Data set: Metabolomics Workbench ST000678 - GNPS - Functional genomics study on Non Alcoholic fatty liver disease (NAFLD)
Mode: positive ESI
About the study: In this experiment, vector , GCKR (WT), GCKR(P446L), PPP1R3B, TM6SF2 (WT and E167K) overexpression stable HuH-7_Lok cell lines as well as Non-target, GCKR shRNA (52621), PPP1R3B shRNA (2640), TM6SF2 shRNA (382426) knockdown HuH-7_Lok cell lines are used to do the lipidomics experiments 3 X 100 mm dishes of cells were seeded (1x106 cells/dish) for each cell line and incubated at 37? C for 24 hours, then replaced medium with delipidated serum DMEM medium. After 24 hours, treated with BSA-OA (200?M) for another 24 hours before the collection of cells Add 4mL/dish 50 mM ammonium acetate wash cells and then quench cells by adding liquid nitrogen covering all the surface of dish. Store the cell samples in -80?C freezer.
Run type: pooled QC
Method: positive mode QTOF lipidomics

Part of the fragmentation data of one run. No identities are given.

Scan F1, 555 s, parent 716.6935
weak [below 15%]: [59.062, 575.505, 609.263, 681.575, 699.581, 699.604]
strong [above 15% of base peak]: [716.687]

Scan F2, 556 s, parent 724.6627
weak [below 15%]: [339.291, 340.292, 341.297, 493.424, 507.442, 707.639]
strong [above 15% of base peak]: [424.386, 425.383, 689.634, 724.662]

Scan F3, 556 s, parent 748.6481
weak [below 15%]: [339.289, 449.396, 479.410, 493.425, 522.529, 680.627, 731.636]
strong [above 15% of base peak]: [713.643, 730.708, 748.655]

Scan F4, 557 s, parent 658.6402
weak [below 15%]: [360.352]
strong [above 15% of base peak]: [640.627, 658.642]

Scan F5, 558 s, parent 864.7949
weak [below 15%]: [549.488, 591.501, 847.733]
strong [above 15% of base peak]: [547.471, 565.476, 573.489, 575.503, 577.519, 603.535, 829.728]

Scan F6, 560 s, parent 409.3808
weak [below 15%]: [135.113, 167.033, 168.041, 175.144, 279.165, 280.161]
strong [above 15% of base peak]: [149.022, 150.027, 392.288, 409.386]

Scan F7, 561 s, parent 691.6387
weak [below 15%]: [409.383]
strong [above 15% of base peak]: [301.139, 413.266]

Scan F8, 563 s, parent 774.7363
weak [below 15%]: [264.267, 502.499, 504.514, 505.430, 540.536, 739.663, 757.664]
strong [above 15% of base peak]: [522.522, 756.721, 774.733]

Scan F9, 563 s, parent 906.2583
weak [below 15%]: [221.084, 281.050, 341.018, 355.070, 415.037, 503.108, 589.518, 603.539]
strong [above 15% of base peak]: [429.089, 906.262]

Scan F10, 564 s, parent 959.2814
weak [below 15%]: [59.062, 69.046, 71.060, 603.538, 660.520, 663.461, 664.474, 908.759, 924.790]
strong [above 15% of base peak]: [959.274]

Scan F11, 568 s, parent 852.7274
weak [below 15%]: [535.468, 537.485, 551.497, 553.441, 565.510]
strong [above 15% of base peak]: [563.501, 577.519, 579.503, 591.535, 835.729]

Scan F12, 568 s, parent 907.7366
weak [below 15%]: [59.063, 575.500, 592.540, 602.522]
strong [above 15% of base peak]: [589.518, 590.523, 603.532, 604.539, 872.773, 890.790]

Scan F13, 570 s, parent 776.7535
weak [below 15%]: [477.392, 479.408, 494.491, 505.426, 507.438, 533.456, 540.532]
strong [above 15% of base peak]: [522.524, 758.737, 776.745]

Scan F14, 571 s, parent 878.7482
weak [below 15%]: [549.485, 843.738]
strong [above 15% of base peak]: [563.499, 577.517, 579.495, 589.517, 591.519, 603.531, 605.515, 861.746]

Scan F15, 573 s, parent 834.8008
weak [below 15%]: [577.522, 603.533]
strong [above 15% of base peak]: [88.112, 521.450, 534.486, 535.490, 547.470, 549.488, 575.500, 817.743]

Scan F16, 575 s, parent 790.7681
weak [below 15%]: [521.455, 545.454, 549.488, 573.486, 773.666]
strong [above 15% of base peak]: [491.409, 493.425, 519.440, 547.472, 575.503]

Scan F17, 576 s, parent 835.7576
weak [below 15%]: [88.112, 521.461, 576.502, 578.521]
strong [above 15% of base peak]: [522.457, 535.493, 536.494, 549.488, 550.492, 818.754]

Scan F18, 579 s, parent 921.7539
weak [below 15%]: [576.508, 605.548, 606.549, 622.548, 632.567, 904.804]
strong [above 15% of base peak]: [603.537, 604.539, 886.797, 921.758]

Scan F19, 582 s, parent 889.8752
weak [below 15%]: [549.498, 550.494]
strong [above 15% of base peak]: [575.508, 576.509, 589.484, 590.488, 603.531, 604.536, 630.558, 872.749]

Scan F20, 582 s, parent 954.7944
weak [below 15%]: [339.293, 601.513, 603.533, 631.566, 637.500, 883.772, 919.756, 937.780]
strong [above 15% of base peak]: [655.508, 954.800]

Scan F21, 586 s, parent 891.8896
weak [below 15%]: [88.113, 577.517, 578.523, 591.497, 592.500, 603.531, 604.537, 804.778, 874.754]
strong [above 15% of base peak]: [891.883]

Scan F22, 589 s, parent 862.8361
weak [below 15%]: [563.468, 563.515, 589.485, 845.727, 845.781]
strong [above 15% of base peak]: [88.112, 549.487, 575.501, 577.519, 603.535]

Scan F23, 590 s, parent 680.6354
weak [below 15%]: [217.194, 259.240, 327.305, 439.204]
strong [above 15% of base peak]: [409.383, 495.268, 551.329, 607.392, 663.452, 680.635]

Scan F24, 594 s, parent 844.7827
weak [below 15%]: [519.441, 549.488, 574.491]
strong [above 15% of base peak]: [545.457, 547.472, 573.488, 575.502, 601.520, 603.536, 827.712]

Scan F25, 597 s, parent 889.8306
weak [below 15%]: [339.288, 590.486]
strong [above 15% of base peak]: [88.112, 575.504, 576.504, 577.516, 578.523, 603.532, 604.536, 872.737]

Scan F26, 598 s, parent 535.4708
weak [below 15%]: [217.193, 237.110, 257.226, 263.130, 283.241, 453.315, 503.347, 517.366]
strong [above 15% of base peak]: [197.080, 535.471]

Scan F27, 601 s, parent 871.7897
strong [above 15% of base peak]: [548.476, 571.473, 572.477, 573.489, 574.492, 576.507, 599.505, 600.507, 602.523, 854.734]

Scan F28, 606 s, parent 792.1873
strong [above 15% of base peak]: [493.401, 519.445, 521.462, 523.476, 547.481, 549.482, 575.496, 577.516, 607.537, 774.754]

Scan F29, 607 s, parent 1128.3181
weak [below 15%]: [221.084, 281.052, 295.101, 341.016, 355.070, 429.089, 503.106, 577.126, 1111.294]
strong [above 15% of base peak]: [1128.319]

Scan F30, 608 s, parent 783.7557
weak [below 15%]: [551.504, 566.521]
strong [above 15% of base peak]: [496.443, 509.458, 510.461, 523.471, 524.477, 537.486, 538.492, 552.507]

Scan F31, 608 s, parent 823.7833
strong [above 15% of base peak]: [522.460, 523.463, 524.467, 549.481, 550.488, 551.495, 552.498, 577.511, 578.515, 579.524]

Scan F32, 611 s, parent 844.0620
weak [below 15%]: [521.465, 547.477, 571.479, 575.535, 577.527]
strong [above 15% of base peak]: [339.293, 545.454, 573.494, 575.502, 827.705]

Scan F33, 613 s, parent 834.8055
weak [below 15%]: [537.491]
strong [above 15% of base peak]: [535.472, 547.473, 549.488, 561.489, 563.503, 575.503, 577.520, 589.519, 603.535]

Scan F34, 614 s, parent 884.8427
strong [above 15% of base peak]: [561.489, 563.502, 573.488, 575.503, 585.489, 587.505, 599.504, 613.519, 615.535, 867.746]

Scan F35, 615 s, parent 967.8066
weak [below 15%]: [89.116, 573.495, 575.504, 577.520, 603.536, 851.698, 866.717, 950.627, 950.754]
strong [above 15% of base peak]: [88.113]

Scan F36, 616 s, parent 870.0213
strong [above 15% of base peak]: [88.113, 233.189, 547.475, 571.451, 573.489, 587.502, 599.510, 601.505, 601.533, 603.534]

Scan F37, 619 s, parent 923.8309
weak [below 15%]: [599.507, 623.505, 649.517, 654.552]
strong [above 15% of base peak]: [577.520, 578.521, 600.508, 624.507, 650.520, 906.761]

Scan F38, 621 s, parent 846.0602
weak [below 15%]: [339.284, 523.460, 546.469, 844.059]
strong [above 15% of base peak]: [547.472, 549.488, 573.489, 575.487, 575.508, 577.520]

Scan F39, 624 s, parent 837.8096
strong [above 15% of base peak]: [537.489, 538.492, 549.488, 550.492, 563.505, 564.508, 566.523, 577.520, 578.523, 592.539]

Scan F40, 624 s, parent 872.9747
weak [below 15%]: [339.289, 577.520, 599.505, 627.536, 855.746]
strong [above 15% of base peak]: [549.488, 573.489, 575.504, 601.520, 603.536]

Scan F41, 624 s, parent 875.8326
strong [above 15% of base peak]: [550.492, 575.502, 576.506, 577.517, 578.520, 601.519, 602.523, 603.533, 604.536, 858.764]

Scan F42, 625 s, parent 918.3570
weak [below 15%]: [611.906]
strong [above 15% of base peak]: [612.887, 613.891, 614.898, 918.354]

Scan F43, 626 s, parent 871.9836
strong [above 15% of base peak]: [339.305, 549.490, 573.493, 575.499, 575.530, 589.511, 601.513, 602.511, 603.534, 603.566]

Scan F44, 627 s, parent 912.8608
weak [below 15%]: [591.533, 615.536, 641.550, 877.762]
strong [above 15% of base peak]: [339.290, 589.519, 603.535, 613.519, 627.535, 895.777]

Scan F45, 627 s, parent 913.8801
weak [below 15%]: [627.532]
strong [above 15% of base peak]: [339.289, 589.519, 590.523, 603.535, 604.539, 613.518, 614.523, 628.538, 896.783]

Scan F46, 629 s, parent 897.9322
strong [above 15% of base peak]: [573.487, 575.490, 599.513, 613.496, 615.539, 627.507, 628.533, 629.557, 879.781, 897.921]

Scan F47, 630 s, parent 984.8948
weak [below 15%]: [88.113, 631.564, 981.753]
strong [above 15% of base peak]: [102.128, 984.895]

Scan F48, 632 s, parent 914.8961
weak [below 15%]: [563.504, 577.521, 591.535, 601.519, 617.552]
strong [above 15% of base peak]: [589.520, 603.536, 615.536, 629.552, 897.794]

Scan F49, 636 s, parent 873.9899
weak [below 15%]: [601.515]
strong [above 15% of base peak]: [549.474, 573.481, 574.490, 575.508, 577.518, 591.535, 602.532, 603.535, 604.543]

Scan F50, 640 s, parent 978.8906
weak [below 15%]: [339.290, 603.535, 605.549, 653.551]
strong [above 15% of base peak]: [627.536, 629.552, 631.567, 655.567, 679.568, 961.826]

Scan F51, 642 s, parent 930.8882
strong [above 15% of base peak]: [578.524, 579.527, 603.534, 604.539, 605.542, 629.550, 630.554, 631.558, 657.574, 913.815]

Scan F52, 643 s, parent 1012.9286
weak [below 15%]: [88.112, 603.543, 1009.687]
strong [above 15% of base peak]: [102.128, 1012.925]

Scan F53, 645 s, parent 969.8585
weak [below 15%]: [59.063, 603.535, 604.540, 644.565, 669.581, 670.585, 684.599, 934.839, 952.834]
strong [above 15% of base peak]: [969.867]

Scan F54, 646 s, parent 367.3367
weak [below 15%]: [145.099, 159.115, 213.173, 241.199, 279.095, 280.098, 322.306]
strong [above 15% of base peak]: [88.113, 89.115, 367.333]

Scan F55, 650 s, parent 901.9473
weak [below 15%]: [575.506, 576.514, 628.536, 884.788]
strong [above 15% of base peak]: [577.518, 578.522, 601.522, 602.525, 603.533, 604.540]

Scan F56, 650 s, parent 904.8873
weak [below 15%]: [265.253, 579.534, 607.165, 633.582, 901.947]
strong [above 15% of base peak]: [577.518, 603.533, 605.549, 631.565, 887.807]

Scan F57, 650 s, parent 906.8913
weak [below 15%]: [889.815]
strong [above 15% of base peak]: [578.524, 579.528, 603.536, 604.540, 605.546, 606.554, 607.557, 632.571, 633.575]

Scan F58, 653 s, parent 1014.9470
weak [below 15%]: [88.113, 102.128, 629.568, 989.833]
strong [above 15% of base peak]: [1014.942]

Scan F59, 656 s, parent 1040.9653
weak [below 15%]: [88.112, 102.127, 758.624]
strong [above 15% of base peak]: [1040.955]

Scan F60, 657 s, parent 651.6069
weak [below 15%]: [81.070, 273.260, 283.267, 349.312, 363.328, 375.325, 457.419, 485.450]
strong [above 15% of base peak]: [369.352, 651.607]

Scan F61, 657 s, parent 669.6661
weak [below 15%]: [161.132]
strong [above 15% of base peak]: [369.352, 370.356]

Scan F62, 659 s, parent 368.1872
weak [below 15%]: [90.121, 102.127, 281.104, 323.321]
strong [above 15% of base peak]: [88.113, 89.116]

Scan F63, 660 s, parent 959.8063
weak [below 15%]: [578.523, 686.619, 688.634]
strong [above 15% of base peak]: [603.536, 604.540, 631.567, 632.571, 659.598, 660.601, 942.860]

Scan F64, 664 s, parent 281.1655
weak [below 15%]: [121.028, 122.028, 123.036, 205.086, 206.090]
strong [above 15% of base peak]: [149.023, 150.027, 151.028, 207.090, 281.168]

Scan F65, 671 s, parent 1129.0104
weak [below 15%]: [547.471, 549.490, 573.488, 575.505, 577.517, 601.522]
strong [above 15% of base peak]: [603.536, 829.726, 855.741, 1129.010]

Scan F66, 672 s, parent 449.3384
weak [below 15%]: [88.115, 102.129, 171.142, 241.144]
strong [above 15% of base peak]: [59.062, 449.338]

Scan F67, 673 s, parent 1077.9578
weak [below 15%]: [59.063, 975.874, 977.867, 995.893, 1000.797, 1017.834, 1017.882, 1019.855]
strong [above 15% of base peak]: [992.870, 1077.949]

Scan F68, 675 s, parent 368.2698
weak [below 15%]: [90.120, 102.126, 123.121, 130.156, 201.160, 218.186]
strong [above 15% of base peak]: [88.113, 89.116, 368.270]

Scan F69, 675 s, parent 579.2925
strong [above 15% of base peak]: [301.141, 579.292]

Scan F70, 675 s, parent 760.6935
weak [below 15%]: [161.136, 287.271, 301.287, 361.323, 743.666, 743.704]
strong [above 15% of base peak]: [184.071, 369.352, 383.366, 760.695]

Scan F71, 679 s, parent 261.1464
weak [below 15%]: [159.033]
strong [above 15% of base peak]: [88.113, 98.977, 142.033, 160.051, 177.164]

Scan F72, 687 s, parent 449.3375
weak [below 15%]: [59.086, 102.120]
strong [above 15% of base peak]: [59.063, 449.332]

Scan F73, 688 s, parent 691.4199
strong [above 15% of base peak]: [301.140, 413.266, 691.419]

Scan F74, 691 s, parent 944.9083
weak [below 15%]: [369.352, 593.577, 601.526]
strong [above 15% of base peak]: [619.605, 629.548, 645.620, 647.628, 671.630, 673.646, 927.868]

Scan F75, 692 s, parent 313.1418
weak [below 15%]: [102.125, 121.027, 170.111, 182.175, 239.066, 253.220, 313.142]
strong [above 15% of base peak]: [91.055, 149.022, 205.085]

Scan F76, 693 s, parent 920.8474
weak [below 15%]: [367.337, 369.351, 623.576]
strong [above 15% of base peak]: [621.561, 649.593, 920.844]

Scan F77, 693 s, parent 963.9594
strong [above 15% of base peak]: [549.487, 550.492, 577.520, 578.524, 663.631, 664.633, 689.647, 690.649, 692.664, 718.681]

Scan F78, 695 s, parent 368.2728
weak [below 15%]: [90.119, 102.130, 189.165, 199.969, 203.180, 215.180, 323.309, 351.276]
strong [above 15% of base peak]: [88.113, 89.116]

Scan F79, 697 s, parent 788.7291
weak [below 15%]: [185.078, 301.288, 603.539, 647.503, 729.673, 771.713]
strong [above 15% of base peak]: [184.072, 369.351, 383.367, 788.729]

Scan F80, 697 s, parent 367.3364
strong [above 15% of base peak]: [88.113, 89.115, 367.337]

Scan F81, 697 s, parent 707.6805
weak [below 15%]: [339.316, 419.401, 527.474, 567.507]
strong [above 15% of base peak]: [369.345, 369.363, 419.382, 429.241, 431.379, 499.449]

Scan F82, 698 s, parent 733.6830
weak [below 15%]: [175.148, 184.073, 241.197, 301.291, 367.339, 369.354, 445.412, 511.450, 525.467]
strong [above 15% of base peak]: [733.684]

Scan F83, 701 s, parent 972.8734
weak [below 15%]: [603.532, 623.575, 647.578]
strong [above 15% of base peak]: [649.591, 673.593, 972.878]

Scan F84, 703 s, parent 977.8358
strong [above 15% of base peak]: [563.509, 564.507, 577.520, 578.522, 677.645, 678.646, 690.642, 703.662, 704.657, 977.836]

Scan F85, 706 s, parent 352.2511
weak [below 15%]: [335.298]
strong [above 15% of base peak]: [74.097, 352.246]

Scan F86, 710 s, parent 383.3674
weak [below 15%]: [121.101, 189.164, 229.201, 271.239, 287.265, 313.285, 365.331]
strong [above 15% of base peak]: [301.142, 301.287, 383.366]

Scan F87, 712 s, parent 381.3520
weak [below 15%]: [60.083, 149.134, 191.181, 203.181, 229.195, 299.277, 311.268]
strong [above 15% of base peak]: [102.128, 103.130, 381.351]

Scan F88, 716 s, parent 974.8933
weak [below 15%]: [369.353, 621.560, 623.578, 647.576, 651.607, 701.627, 957.870]
strong [above 15% of base peak]: [649.594, 675.605, 974.892]

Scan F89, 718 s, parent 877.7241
weak [below 15%]: [576.510, 606.547, 860.795]
strong [above 15% of base peak]: [577.516, 578.523, 603.534, 604.540, 877.712]

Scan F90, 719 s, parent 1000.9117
weak [below 15%]: [621.573, 623.573, 649.593, 673.603, 675.611, 677.625, 983.886, 984.000]
strong [above 15% of base peak]: [701.622, 1000.899]

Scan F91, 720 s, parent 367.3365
weak [below 15%]: [322.308, 367.337]
strong [above 15% of base peak]: [88.113, 89.116]

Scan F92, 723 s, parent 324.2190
weak [below 15%]: [86.099, 223.109, 240.163, 261.996, 282.165, 307.259]
strong [above 15% of base peak]: [149.023, 205.084, 279.160, 324.217]

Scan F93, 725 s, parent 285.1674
weak [below 15%]: [93.073, 142.086, 165.003, 181.016, 184.091, 225.060, 229.107]
strong [above 15% of base peak]: [155.032, 226.994, 285.167]

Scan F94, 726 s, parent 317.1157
weak [below 15%]: [59.063, 88.111, 197.024, 215.090, 220.966, 246.229, 256.961, 257.073, 258.247]
strong [above 15% of base peak]: [317.116]

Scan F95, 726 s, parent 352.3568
strong [above 15% of base peak]: [74.097, 352.358]

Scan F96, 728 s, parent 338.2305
weak [below 15%]: [84.081, 88.113, 149.023, 205.086, 256.261, 321.317]
strong [above 15% of base peak]: [59.062, 60.066, 60.083, 279.159]

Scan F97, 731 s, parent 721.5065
weak [below 15%]: [184.069, 369.345]
strong [above 15% of base peak]: [59.063, 370.359, 397.279, 451.220, 580.552, 606.588]

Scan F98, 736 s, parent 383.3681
weak [below 15%]: [95.086, 175.146, 189.162, 229.192, 271.241, 287.272, 301.289, 313.288]
strong [above 15% of base peak]: [301.141, 383.366]

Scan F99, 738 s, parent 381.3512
weak [below 15%]: [60.082, 189.166, 191.182, 229.194, 271.242, 299.276, 311.276]
strong [above 15% of base peak]: [102.128, 103.131, 381.353]

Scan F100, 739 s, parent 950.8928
weak [below 15%]: [367.337, 369.352, 603.533, 621.552, 623.578, 651.529, 677.625]
strong [above 15% of base peak]: [649.593, 651.607, 950.889]
